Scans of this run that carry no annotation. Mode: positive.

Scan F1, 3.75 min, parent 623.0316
major [over 25%]	477.9875, 540.0054, 558.0170, 623.0319
moderate [5 to 25%]	289.9413, 331.9524, 351.9599, 393.9693, 413.9752, 415.9720, 455.9865, 457.9834, 475.9937, 541.0073
minor [up to 5%]	329.9570, 353.9570, 478.9854, 559.0211

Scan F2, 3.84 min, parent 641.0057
major [over 25%]	602.0173
moderate [5 to 25%]	265.0173, 288.7909, 288.9374, 331.9563, 349.9669, 371.9676, 435.9837, 458.1340, 471.9230, 517.9984, 533.1657, 556.7401, 582.0200, 603.0361, 622.0322, 637.9758, 640.9976

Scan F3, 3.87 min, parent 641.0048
major [over 25%]	602.0220
moderate [5 to 25%]	149.0090, 398.9836, 435.9925, 455.9969, 474.0092, 477.9951, 494.4029, 522.9625, 537.1090, 539.9822, 543.0093, 562.0244, 582.0212, 603.0260, 621.9750, 622.0399, 637.9704

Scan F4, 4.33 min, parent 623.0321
major [over 25%]	477.9880, 540.0057, 558.0165, 623.0323
moderate [5 to 25%]	289.9426, 331.9516, 351.9588, 353.9541, 393.9685, 395.9658, 413.9759, 415.9724, 455.9854, 457.9836, 475.9930, 478.9857, 541.0088
minor [up to 5%]	333.9491

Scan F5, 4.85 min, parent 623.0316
major [over 25%]	477.9883, 540.0054, 558.0176, 623.0317
moderate [5 to 25%]	289.9431, 331.9526, 351.9590, 393.9694, 395.9643, 413.9756, 415.9709, 455.9863, 457.9796, 475.9921, 541.0075
minor [up to 5%]	269.9375, 291.9390, 353.9558

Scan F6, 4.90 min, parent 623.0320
major [over 25%]	477.9890, 540.0052, 558.0161, 623.0317
moderate [5 to 25%]	289.9429, 331.9534, 351.9596, 393.9704, 413.9752, 415.9732, 455.9874, 475.9926, 478.9878, 541.0093
minor [up to 5%]	287.9474, 329.9559, 353.9557, 457.9835

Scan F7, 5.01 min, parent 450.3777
major [over 25%]	344.3125, 345.3198, 450.3753
moderate [5 to 25%]	176.1281, 190.1475, 238.2503
minor [up to 5%]	114.0955, 132.1066, 212.2268, 212.2448, 240.2693, 256.2411

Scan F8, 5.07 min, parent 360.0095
major [over 25%]	256.2654, 300.2891
moderate [5 to 25%]	99.9924, 102.0944, 146.1184, 153.9757, 172.9639, 186.9572, 212.2361, 213.0474, 256.2259, 287.0365, 300.2425, 309.0540, 339.2187

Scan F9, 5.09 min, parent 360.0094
major [over 25%]	212.2398, 256.2647, 300.2864
moderate [5 to 25%]	95.0955, 98.0386, 132.1041, 146.1200, 161.0145, 164.0429, 189.0892, 195.0289, 202.1042, 238.2437, 252.9376, 257.2614, 290.9886, 319.1600, 344.3224

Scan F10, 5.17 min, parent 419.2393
major [over 25%]	376.2597
moderate [5 to 25%]	97.0643, 120.0889, 123.0755, 168.0387, 185.0361, 195.0237, 209.1270, 245.9876, 276.1926, 292.1962, 293.1417, 293.1863, 302.1909, 376.3129, 377.2599, 394.2616, 419.2418

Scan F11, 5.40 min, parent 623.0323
major [over 25%]	477.9888, 540.0053, 558.0158, 623.0322
moderate [5 to 25%]	289.9437, 290.9273, 331.9521, 333.9467, 351.9593, 393.9697, 413.9761, 415.9705, 455.9856, 457.9839, 475.9926, 478.9914, 541.0073
minor [up to 5%]	269.9358

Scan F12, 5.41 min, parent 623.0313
major [over 25%]	477.9882, 540.0043, 558.0169, 623.0322
moderate [5 to 25%]	289.9421, 291.9397, 329.9570, 331.9536, 351.9581, 353.9536, 393.9697, 413.9764, 415.9714, 455.9863, 457.9844, 475.9936, 541.0090, 559.0206

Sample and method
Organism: Bacillus subtilis
MS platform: maXis
Study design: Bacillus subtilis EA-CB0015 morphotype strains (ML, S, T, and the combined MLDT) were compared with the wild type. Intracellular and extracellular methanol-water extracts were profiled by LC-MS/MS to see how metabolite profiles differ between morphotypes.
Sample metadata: genotype: morphotype ML; strain: EA-CB0015
Project: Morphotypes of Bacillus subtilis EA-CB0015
